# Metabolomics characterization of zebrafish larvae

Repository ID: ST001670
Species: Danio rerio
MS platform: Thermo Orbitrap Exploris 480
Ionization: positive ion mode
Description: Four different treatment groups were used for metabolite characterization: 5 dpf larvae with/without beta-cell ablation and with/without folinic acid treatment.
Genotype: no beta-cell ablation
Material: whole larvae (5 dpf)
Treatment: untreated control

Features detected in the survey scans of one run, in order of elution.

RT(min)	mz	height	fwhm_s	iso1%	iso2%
7.31	361.171	1.3e5	7	-	-
7.31	628.200	1.2e5	3	-	-
7.31	233.059	9.9e4	3	-	-
7.31	362.223	8.7e4	7	-	-
7.32	186.059	5.8e5	4	-	-
7.32	326.208	5.1e5	12	-	-
7.32	212.114	5.0e5	5	-	-
7.32	318.105	4.0e5	4	-	-
7.32	349.055	2.3e5	4	-	-
7.32	530.146	1.7e5	3	-	-
7.32	179.048	1.7e5	3	-	-
7.32	80.280	1.5e5	4	-	-
7.32	326.108	1.1e5	4	-	-
7.32	259.170	8.3e4	4	-	-
7.34	135.060	7.6e5	5	-	-
7.34	743.188	6.9e5	3	-	-
7.34	149.058	6.9e5	6	-	-
7.34	234.025	6.2e5	7	-	-
7.34	675.283	5.5e5	7	37	-
7.34	216.014	5.0e5	7	-	-
7.34	243.080	4.7e5	5	-	-
7.34	143.081	4.3e5	3	-	-
7.34	245.161	4.1e5	5	-	-
7.34	194.118	3.8e5	9	-	-
7.34	445.061	3.4e5	5	-	-
7.34	168.036	2.9e5	4	-	-
7.34	88.051	2.4e5	6	-	-
7.34	175.090	2.4e5	22	-	-
7.34	212.022	2.1e5	7	-	-
7.34	177.087	2.0e5	4	-	-
7.34	151.064	1.9e5	3	-	-
7.34	170.096	1.9e5	24	-	-
7.34	106.062	1.8e5	5	-	-
7.34	131.034	1.5e5	6	-	-
7.34	458.165	1.4e5	3	-	-
7.34	85.048	1.4e5	4	-	-
7.34	427.192	1.2e5	3	-	-
7.35	570.132	1.7e5	4	-	-
7.35	159.113	1.1e5	6	-	-
7.35	720.130	1.0e5	3	-	-
7.36	187.126	1.4e5	13	-	-
7.37	475.144	4.5e5	4	-	-
7.37	845.151	3.3e5	4	-	-
7.37	469.130	3.1e5	5	-	-
7.37	175.071	3.1e5	6	-	-
7.37	405.069	2.9e5	5	-	-
7.37	246.054	1.8e5	6	-	-
7.37	714.117	1.5e5	3	-	-
7.37	414.140	1.1e5	7	-	-
7.37	231.988	1.0e5	4	-	-
7.38	639.073	6.9e5	5	-	-
7.38	195.017	6.9e5	6	-	-
7.38	194.033	5.3e5	7	-	-
7.38	249.999	4.6e5	7	-	-
7.38	584.089	4.0e5	7	-	-
7.38	533.113	3.3e5	5	-	-
7.38	601.134	2.4e5	8	-	-
7.38	123.980	2.1e5	5	-	-
7.38	455.225	1.8e5	8	-	-
7.38	262.129	1.8e5	5	-	-
7.38	122.996	1.5e5	5	-	-
7.39	725.219	3.5e5	3	-	-
7.39	258.061	2.4e5	5	-	-
7.39	537.168	2.0e5	4	-	-
7.39	373.171	1.9e5	5	-	-
7.39	268.104	1.9e5	14	-	-
7.39	512.176	1.8e5	3	-	-
7.39	850.109	1.5e5	3	-	-
7.39	135.102	1.5e5	17	-	-
7.39	276.071	1.5e5	5	-	-
7.39	406.012	1.4e5	9	-	-
7.40	76.038	6.7e5	5	-	-
7.40	182.109	6.1e5	5	-	-
7.40	605.286	5.8e5	3	-	-
7.40	731.179	5.0e5	3	-	-
7.40	135.088	5.0e5	5	-	-
7.40	105.035	4.1e5	5	-	-
7.40	818.328	3.4e5	3	-	-
7.40	105.037	3.3e5	5	-	-
7.40	325.129	3.0e5	5	-	-
7.40	406.160	2.8e5	7	-	-
7.40	76.037	2.4e5	5	-	-
7.40	604.283	2.0e5	3	-	-
7.40	238.038	1.8e5	5	-	-
7.40	442.053	1.4e5	8	-	-
7.40	75.787	1.4e5	4	-	-
7.40	199.117	1.3e5	4	-	-
7.40	415.029	1.1e5	4	-	-
7.41	342.105	6.3e5	6	-	-
7.41	705.260	4.4e5	3	-	-
7.41	300.136	2.8e5	5	-	-
7.41	625.219	2.7e5	3	-	-
7.41	135.085	2.4e5	5	-	-
7.41	267.125	1.6e5	5	-	-
7.41	562.200	1.5e5	4	-	-
7.41	531.203	1.4e5	3	-	-
7.41	220.119	1.4e5	5	-	-
7.41	861.347	1.4e5	3	-	-
7.42	285.136	3.3e5	5	-	-
7.42	277.103	2.0e5	4	-	-
7.42	491.199	1.6e5	3	-	-
7.42	681.278	1.2e5	3	-	-
7.42	804.325	1.1e5	4	-	-
7.42	75.786	1.0e5	3	-	-
7.44	289.144	7.5e5	3	-	-
7.44	416.033	6.2e5	7	-	-
7.44	139.055	5.8e5	4	-	-
7.44	324.059	3.2e5	7	-	-
7.44	422.037	2.7e5	5	-	-
7.44	353.106	2.5e5	4	-	-
7.44	228.115	2.3e5	5	-	-
7.44	346.160	2.2e5	3	-	-
7.44	417.161	2.1e5	4	-	-
7.44	572.215	2.0e5	3	-	-
7.44	116.034	2.0e5	3	-	-
7.44	545.148	2.0e5	3	-	-
7.44	477.183	1.9e5	3	-	-
7.44	124.039	1.8e5	5	-	-
7.44	598.068	1.5e5	3	-	-
7.44	603.372	1.4e5	3	-	-
7.44	348.082	1.2e5	3	-	-
7.44	252.109	9.4e4	5	-	-
7.44	258.109	8.9e4	3	-	-
7.45	249.108	7.7e5	3	-	-
7.45	811.146	7.0e5	3	-	-
7.45	416.047	7.0e5	4	-	-
7.45	248.088	6.6e5	4	-	-
7.45	289.157	6.5e5	3	-	-
7.45	444.032	6.2e5	5	-	-
7.45	433.060	5.9e5	4	-	-
7.45	88.039	5.5e5	3	-	-
7.45	244.137	5.3e5	5	-	-
7.45	744.083	5.1e5	4	-	-
7.45	247.094	5.1e5	9	-	-
7.45	186.016	5.0e5	4	-	-
7.45	771.130	4.5e5	4	-	-
7.45	379.084	4.5e5	3	-	-
7.45	398.203	4.3e5	3	-	-
7.45	268.069	4.3e5	4	-	-
7.45	144.982	4.2e5	5	-	-
7.45	719.039	4.2e5	4	-	-
7.45	279.065	3.6e5	4	-	-
7.45	275.160	3.4e5	5	-	-
7.45	249.072	3.3e5	4	-	-
7.45	512.051	3.3e5	4	-	-
7.45	184.044	3.3e5	4	-	-
7.45	350.120	3.2e5	3	-	-
7.45	247.057	3.1e5	3	-	-
7.45	306.076	3.0e5	3	-	-
7.45	689.157	3.0e5	3	-	-
7.45	522.073	2.9e5	3	-	-
7.45	335.077	2.9e5	3	-	-
7.45	237.016	2.9e5	3	-	-
7.45	495.025	2.9e5	4	-	-
7.45	273.037	2.7e5	4	-	-
7.45	329.014	2.6e5	3	-	-
7.45	191.093	2.6e5	3	-	-
7.45	507.027	2.5e5	5	-	-
7.45	523.741	2.5e5	3	-	-
7.45	336.127	2.4e5	3	-	-
7.45	424.097	2.4e5	4	-	-
7.45	171.096	2.4e5	3	-	-
7.45	338.076	2.4e5	5	-	-
7.45	227.103	2.3e5	3	-	-
7.45	360.207	2.2e5	4	-	-
7.45	606.085	2.2e5	3	-	-
7.45	153.085	2.2e5	3	-	-
7.45	377.130	2.2e5	3	-	-
7.45	144.066	2.1e5	7	-	-
7.45	259.145	2.1e5	3	-	-
7.45	373.912	2.1e5	3	-	-
7.45	73.791	2.1e5	3	-	-
7.45	146.980	2.0e5	6	-	-
7.45	245.077	2.0e5	3	-	-
7.45	320.145	2.0e5	3	-	-
7.45	187.071	1.9e5	3	-	-
7.45	694.170	1.9e5	3	-	-
7.45	258.153	1.9e5	4	-	-
7.45	364.066	1.9e5	3	-	-
7.45	378.151	1.8e5	4	-	-
7.45	201.087	1.8e5	5	-	-
7.45	404.025	1.7e5	3	-	-
7.45	430.862	1.7e5	5	-	-
7.45	720.315	1.6e5	4	-	-
7.45	174.112	1.5e5	5	-	-
7.45	416.882	1.5e5	3	-	-
7.45	810.142	1.5e5	3	-	-
7.45	318.096	1.5e5	3	-	-
7.45	486.126	1.5e5	3	-	-
7.45	286.099	1.5e5	3	-	-
7.45	363.198	1.4e5	5	-	-
7.45	198.027	1.4e5	4	-	-
7.45	109.028	1.4e5	4	-	-
7.45	407.165	1.4e5	4	-	-
7.45	74.024	1.3e5	5	-	-
7.45	363.114	1.3e5	3	-	-
7.45	248.124	1.3e5	4	-	-
7.45	319.154	1.3e5	3	-	-
7.45	415.044	1.3e5	3	-	-
7.45	75.074	1.3e5	3	-	-
7.45	405.198	1.2e5	3	-	-
7.45	402.091	1.2e5	3	-	-
7.45	248.132	1.2e5	4	-	-
7.45	432.057	1.1e5	3	-	-
7.45	316.961	1.1e5	3	-	-
7.45	833.116	1.0e5	3	-	-
7.45	271.077	9.6e4	3	-	-
7.46	357.934	6.7e5	4	-	-
7.46	384.129	6.4e5	8	22	15
7.46	320.157	6.2e5	5	-	-
7.46	300.984	4.4e5	5	-	-
7.46	277.968	2.2e5	5	-	-
7.46	425.177	2.0e5	7	-	-
7.46	605.980	1.8e5	3	-	-
7.46	516.096	1.7e5	3	-	-
7.46	303.048	1.3e5	3	-	-
7.46	129.066	1.3e5	4	-	-
7.46	292.114	1.0e5	5	-	-
7.46	317.166	9.9e4	4	-	-
7.46	394.074	8.7e4	3	-	-
7.46	306.129	8.5e4	4	-	-
7.47	131.069	4.7e5	5	-	-
7.47	231.098	3.5e5	5	-	-
7.47	161.038	3.3e5	5	-	-
7.47	146.064	2.9e5	6	-	-
7.47	259.957	2.5e5	5	-	-
7.47	275.935	2.5e5	4	-	-
7.47	263.028	2.3e5	5	-	-
7.47	525.028	2.0e5	5	-	-
7.47	126.022	1.7e5	5	-	-
7.47	617.023	1.6e5	3	-	-
7.47	221.017	1.6e5	6	-	-
7.47	112.023	1.2e5	3	-	-
7.47	160.097	1.2e5	6	-	-
7.47	539.045	1.1e5	3	-	-
7.47	374.096	9.5e4	3	-	-
7.47	305.109	9.4e4	11	-	-
7.47	459.050	9.0e4	4	-	-
7.47	148.097	8.0e4	31	-	-
7.47	199.091	7.7e4	5	-	-
7.48	231.036	7.1e5	3	-	-
7.48	278.064	7.0e5	4	-	-
7.48	203.007	6.4e5	5	-	-
7.48	262.103	6.0e5	4	-	-
7.48	221.037	5.7e5	4	-	-
7.48	287.064	5.6e5	4	-	-
7.48	222.001	4.9e5	5	-	-
7.48	249.047	4.7e5	5	-	-
7.48	316.150	4.6e5	3	-	-
7.48	284.084	4.5e5	4	-	-
7.48	189.123	4.3e5	4	-	-
7.48	522.019	4.2e5	5	-	-
7.48	164.093	3.5e5	5	-	-
7.48	489.115	3.4e5	5	-	-
7.48	267.057	3.3e5	4	-	-
7.48	193.082	3.2e5	4	-	-
7.48	207.005	3.2e5	4	-	-
7.48	246.108	3.1e5	3	-	-
7.48	98.984	2.7e5	7	-	-
7.48	544.991	2.6e5	5	-	-
7.48	158.129	2.6e5	12	-	-
7.48	123.055	2.5e5	5	-	-
7.48	213.025	2.4e5	3	-	-
7.48	274.125	2.1e5	5	-	-
7.48	241.118	2.1e5	3	-	-
7.48	240.012	1.9e5	6	-	-
7.48	201.033	1.9e5	3	-	-
7.48	127.039	1.9e5	4	-	-
7.48	344.086	1.7e5	4	-	-
7.48	221.077	1.6e5	5	-	-
7.48	545.958	1.6e5	7	-	-
7.48	106.086	1.6e5	3	-	-
7.48	768.033	1.6e5	4	-	-
7.48	314.171	1.5e5	6	-	-
7.48	199.144	1.5e5	5	-	-
7.48	360.081	1.4e5	5	-	-
7.48	133.059	1.4e5	3	-	-
7.48	413.124	1.3e5	3	-	-
7.48	447.112	1.3e5	4	-	-
7.48	234.108	1.2e5	3	-	-
7.48	201.123	1.1e5	3	-	-
7.48	244.093	1.1e5	3	-	-
7.48	160.060	1.1e5	3	-	-
7.48	224.128	1.1e5	5	-	-
7.48	146.118	1.0e5	3	-	-
7.48	177.958	9.6e4	7	-	-
7.48	294.181	9.5e4	3	-	-
7.48	163.071	9.3e4	3	-	-
7.48	196.004	9.2e4	13	-	-
7.48	560.926	8.8e4	5	-	-
7.48	643.928	8.6e4	5	-	-
7.49	146.081	7.5e5	4	-	-
7.49	218.059	6.3e5	4	-	-
7.49	307.083	6.1e5	3	-	-
7.49	142.035	5.0e5	9	-	-
7.49	167.048	4.5e5	14	-	-
7.49	447.068	4.2e5	4	-	-
7.49	124.024	3.2e5	10	-	-
7.49	94.045	2.7e5	11	-	-
7.49	589.010	2.0e5	5	-	-
7.49	319.606	1.8e5	3	-	-
7.49	82.537	1.8e5	7	-	-
7.49	257.053	1.7e5	5	-	-
7.49	564.921	1.7e5	4	-	-
7.49	285.119	1.7e5	5	-	-
7.49	586.018	1.7e5	5	-	-
7.49	255.145	1.6e5	3	-	-
7.49	586.976	1.5e5	7	-	-
7.49	563.923	1.5e5	6	-	-
7.49	332.194	1.3e5	3	-	-
7.49	152.049	1.3e5	4	-	-
7.49	556.139	1.3e5	3	-	-
7.49	270.119	1.0e5	4	-	-
7.49	100.076	9.7e4	4	-	-
7.49	257.124	9.1e4	3	-	-
7.49	521.016	8.9e4	5	-	-
7.49	258.119	8.1e4	4	-	-
7.50	246.091	7.0e5	11	-	-
7.50	271.104	6.1e5	6	15	-
7.50	637.203	5.9e5	5	-	-
7.50	641.206	5.1e5	5	-	-
7.50	214.099	4.4e5	7	-	-
7.50	625.181	4.0e5	5	-	-
7.50	640.204	2.7e5	5	-	-
7.50	313.596	2.0e5	3	-	-
7.50	71.024	1.9e5	4	-	-
7.50	636.199	1.6e5	4	-	-
7.50	350.085	1.2e5	4	-	-
7.50	307.585	1.1e5	4	-	-
7.50	653.225	1.1e5	5	-	-
7.50	334.150	7.9e4	4	-	-
7.50	579.183	7.9e4	3	-	-
7.53	887.763	3.4e5	5	-	-
7.53	886.761	1.6e5	3	-	-
7.53	886.838	1.3e5	5	-	-
7.53	601.058	1.2e5	4	-	-
7.53	354.092	1.1e5	5	-	-
7.53	624.178	1.1e5	3	-	-
7.53	887.068	9.0e4	6	-	-
7.53	597.051	8.7e4	5	-	-
7.53	890.066	8.0e4	3	-	-
7.54	155.081	8.0e5	5	-	-
7.54	888.455	6.3e5	7	-	-
7.54	93.059	5.2e5	5	-	-
7.54	183.061	4.2e5	14	-	-
7.54	249.156	2.0e5	7	-	-
7.54	885.761	1.3e5	5	-	-
7.54	93.065	1.2e5	5	-	-
7.54	86.096	1.1e5	14	-	-
7.54	98.692	1.0e5	4	-	-
7.54	98.684	9.8e4	5	-	-
7.54	884.608	9.5e4	4	-	-
7.54	884.377	8.6e4	3	-	-
7.54	251.028	8.2e4	5	-	-
7.55	168.103	7.2e5	5	-	-
7.55	323.075	5.2e5	9	-	-
7.55	888.532	5.0e5	5	-	-
7.55	335.095	4.1e5	4	-	-
7.55	639.073	4.1e5	5	-	-
7.55	513.027	3.9e5	5	-	-
7.55	170.033	3.4e5	5	-	-
7.55	506.943	2.9e5	4	-	-
7.55	578.031	2.9e5	4	-	-
7.55	547.972	2.8e5	5	22	26
7.55	191.066	2.7e5	4	-	-
7.55	574.024	2.7e5	4	-	-
7.55	214.067	2.6e5	5	-	-
7.55	352.122	2.5e5	4	-	-
7.55	891.067	1.9e5	6	-	-
7.55	199.999	1.6e5	13	-	-
7.55	349.135	1.6e5	8	-	-
7.55	494.996	1.4e5	3	-	-
7.55	888.687	1.4e5	5	-	-
7.55	524.955	1.3e5	3	-	-
7.55	891.297	1.3e5	3	-	-
7.55	616.046	1.3e5	3	-	-
7.55	558.996	1.3e5	3	-	-
7.55	585.047	1.3e5	3	-	-
7.55	604.923	1.2e5	5	-	-
7.55	255.035	1.1e5	4	-	-
7.55	199.039	1.1e5	16	-	-
7.55	112.076	1.1e5	5	-	-
7.55	319.125	1.0e5	4	-	-
7.55	358.114	9.6e4	4	-	-
7.55	358.136	9.3e4	4	-	-
7.55	376.147	9.2e4	5	-	-
7.55	884.992	9.0e4	7	-	-
7.55	589.055	8.8e4	3	-	-
7.55	512.024	8.6e4	5	-	-
7.55	715.362	8.5e4	4	-	-
7.56	367.150	5.0e5	5	21	-
7.56	154.059	3.6e5	5	-	-
7.56	158.012	2.5e5	12	-	-
7.56	888.764	1.8e5	5	-	-
7.56	230.045	1.8e5	4	-	-
7.56	306.177	1.4e5	3	-	-
7.56	200.023	1.3e5	9	-	-
7.56	523.973	1.1e5	7	-	-
7.56	890.911	1.1e5	6	-	-
7.56	167.099	1.0e5	4	-	-
